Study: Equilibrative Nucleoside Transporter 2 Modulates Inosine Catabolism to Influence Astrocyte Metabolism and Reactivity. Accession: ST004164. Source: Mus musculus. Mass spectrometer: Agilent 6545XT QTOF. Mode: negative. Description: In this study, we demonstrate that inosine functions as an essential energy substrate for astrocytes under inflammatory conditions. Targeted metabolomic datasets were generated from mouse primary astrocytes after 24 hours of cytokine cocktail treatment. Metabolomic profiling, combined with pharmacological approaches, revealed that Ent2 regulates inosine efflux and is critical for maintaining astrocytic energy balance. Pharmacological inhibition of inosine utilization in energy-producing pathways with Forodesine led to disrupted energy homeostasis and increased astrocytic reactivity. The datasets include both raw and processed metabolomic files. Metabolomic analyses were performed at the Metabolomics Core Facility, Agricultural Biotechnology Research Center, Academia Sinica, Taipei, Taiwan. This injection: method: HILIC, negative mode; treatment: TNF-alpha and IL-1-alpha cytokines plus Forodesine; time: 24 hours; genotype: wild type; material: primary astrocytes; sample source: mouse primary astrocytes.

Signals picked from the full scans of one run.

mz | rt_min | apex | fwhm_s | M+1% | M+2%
1207.7 | 3.43 | 3.3e2 | 11 | - | -
1180.7 | 3.51 | 2.8e2 | 13 | - | -
1335.7 | 3.52 | 2.9e2 | 9 | - | -
1332.7 | 3.53 | 3.3e2 | 6 | 126 | -
1236.2 | 3.53 | 3.1e2 | 7 | - | -
1087.8 | 3.53 | 2.9e2 | 3 | - | -
1157.7 | 3.53 | 2.8e2 | 8 | - | -
1040.3 | 3.53 | 2.6e2 | 7 | - | -
1285.2 | 3.54 | 2.4e2 | 5 | - | -
1286.7 | 3.55 | 2.5e2 | 5 | - | -
1187.2 | 3.56 | 3.2e2 | 7 | - | -
1284.7 | 3.57 | 3.3e2 | 12 | 121 | -
1305.7 | 3.58 | 3.1e2 | 4 | - | -
312.9 | 3.59 | 2.6e2 | 2 | - | -
1237.2 | 3.60 | 2.7e2 | 6 | - | -
690.8 | 3.60 | 2.3e2 | 2 | - | -
1026.0 | 3.68 | 3.3e2 | 3 | - | -
1239.0 | 3.68 | 3.3e2 | 2 | - | -
756.0 | 3.71 | 3.1e2 | 3 | - | -
204.9 | 3.78 | 3.2e2 | 5 | - | -
302.9 | 3.79 | 2.6e2 | 3 | - | -
334.9 | 3.87 | 3.1e2 | 7 | - | -
204.9 | 3.89 | 3.2e2 | 3 | - | -
131.0 | 4.08 | 3.4e2 | 3 | - | -
168.0 | 4.12 | 3.3e2 | 3 | - | -
154.9 | 4.15 | 3.3e2 | 13 | - | -
320.1 | 4.32 | 3.3e2 | 4 | - | -
66.0 | 4.42 | 3.3e2 | 9 | - | -
288.1 | 4.47 | 3.2e2 | 2 | - | -
71.0 | 4.49 | 3.3e2 | 3 | - | -
190.0 | 4.52 | 3.3e2 | 4 | - | -
197.0 | 4.61 | 3.1e2 | 3 | - | -
154.0 | 4.65 | 3.0e2 | 4 | - | -
62.0 | 4.75 | 2.6e2 | 4 | - | -
78.0 | 4.87 | 3.0e2 | 10 | - | -
78.0 | 5.02 | 3.3e2 | 9 | - | -
78.0 | 5.31 | 2.9e2 | 9 | - | -
77.0 | 5.51 | 3.1e2 | 4 | - | -
156.9 | 5.59 | 2.8e2 | 4 | - | -
234.0 | 5.60 | 3.3e2 | 12 | - | -
280.0 | 5.74 | 2.8e2 | 2 | - | -
78.0 | 5.75 | 2.3e2 | 5 | - | -
173.0 | 5.76 | 2.6e2 | 5 | - | -
178.9 | 5.79 | 2.6e2 | 8 | - | -
66.0 | 5.82 | 3.0e2 | 8 | - | -
78.0 | 5.85 | 3.1e2 | 4 | - | -
141.0 | 5.86 | 2.7e2 | 4 | - | -
254.9 | 5.91 | 3.2e2 | 4 | - | -
63.0 | 5.97 | 2.9e2 | 3 | - | -
196.0 | 5.98 | 2.7e2 | 2 | - | -
273.0 | 6.01 | 3.4e2 | 10 | - | -
195.9 | 6.14 | 2.9e2 | 5 | - | -
373.0 | 6.16 | 2.9e2 | 3 | - | -
504.9 | 6.17 | 3.3e2 | 3 | - | -
667.1 | 6.23 | 3.2e2 | 2 | - | -
99.9 | 6.31 | 3.1e2 | 10 | - | -
174.9 | 6.34 | 2.9e2 | 6 | - | -
417.1 | 6.43 | 3.1e2 | 8 | - | -
192.0 | 6.56 | 2.6e2 | 4 | - | -
417.1 | 6.60 | 3.3e2 | 10 | - | -
216.1 | 6.62 | 3.0e2 | 3 | - | -
189.0 | 6.73 | 2.8e2 | 2 | - | -
417.1 | 6.74 | 2.8e2 | 3 | - | -
155.9 | 6.80 | 2.8e2 | 5 | - | -
265.1 | 7.05 | 3.0e2 | 14 | - | -
80.9 | 7.05 | 2.8e2 | 4 | - | -
99.9 | 7.10 | 3.2e2 | 12 | - | -
189.0 | 7.23 | 3.1e2 | 10 | - | -
258.9 | 7.28 | 3.4e2 | 4 | - | -
156.9 | 7.33 | 2.8e2 | 6 | - | -
258.9 | 7.44 | 3.3e2 | 11 | - | -
265.1 | 7.46 | 2.6e2 | 8 | - | -
417.1 | 7.53 | 3.0e2 | 10 | - | -
156.9 | 7.54 | 3.3e2 | 8 | - | -
199.0 | 7.56 | 2.9e2 | 6 | - | -
189.0 | 7.57 | 2.9e2 | 5 | - | -
265.1 | 7.58 | 3.2e2 | 4 | - | -
1239.7 | 7.64 | 3.1e2 | 2 | - | -
258.9 | 7.69 | 3.1e2 | 3 | - | -
257.0 | 7.71 | 3.2e2 | 8 | - | -
179.0 | 7.77 | 2.5e2 | 3 | - | -
179.0 | 7.91 | 3.0e2 | 4 | - | -
120.0 | 7.95 | 3.1e2 | 10 | - | -
257.0 | 7.95 | 3.1e2 | 5 | - | -
477.7 | 7.98 | 3.3e2 | 8 | - | -
156.9 | 8.01 | 3.0e2 | 17 | - | -
483.7 | 8.03 | 2.8e2 | 8 | - | -
179.0 | 8.16 | 3.0e2 | 8 | - | -
120.0 | 8.19 | 3.2e2 | 9 | - | -
483.7 | 8.24 | 2.6e2 | 9 | - | -
303.5 | 8.26 | 3.2e2 | 5 | - | -
483.7 | 8.30 | 3.3e2 | 3 | - | -
120.0 | 8.39 | 3.2e2 | 18 | - | -
208.0 | 8.43 | 2.4e2 | 4 | - | -
426.1 | 8.48 | 3.4e2 | 10 | - | -
483.7 | 8.52 | 3.4e2 | 4 | - | -
120.0 | 8.58 | 2.8e2 | 3 | - | -
463.1 | 8.64 | 2.8e2 | 2 | - | -
483.4 | 8.70 | 3.0e2 | 13 | - | -
295.0 | 8.73 | 3.0e2 | 9 | - | -
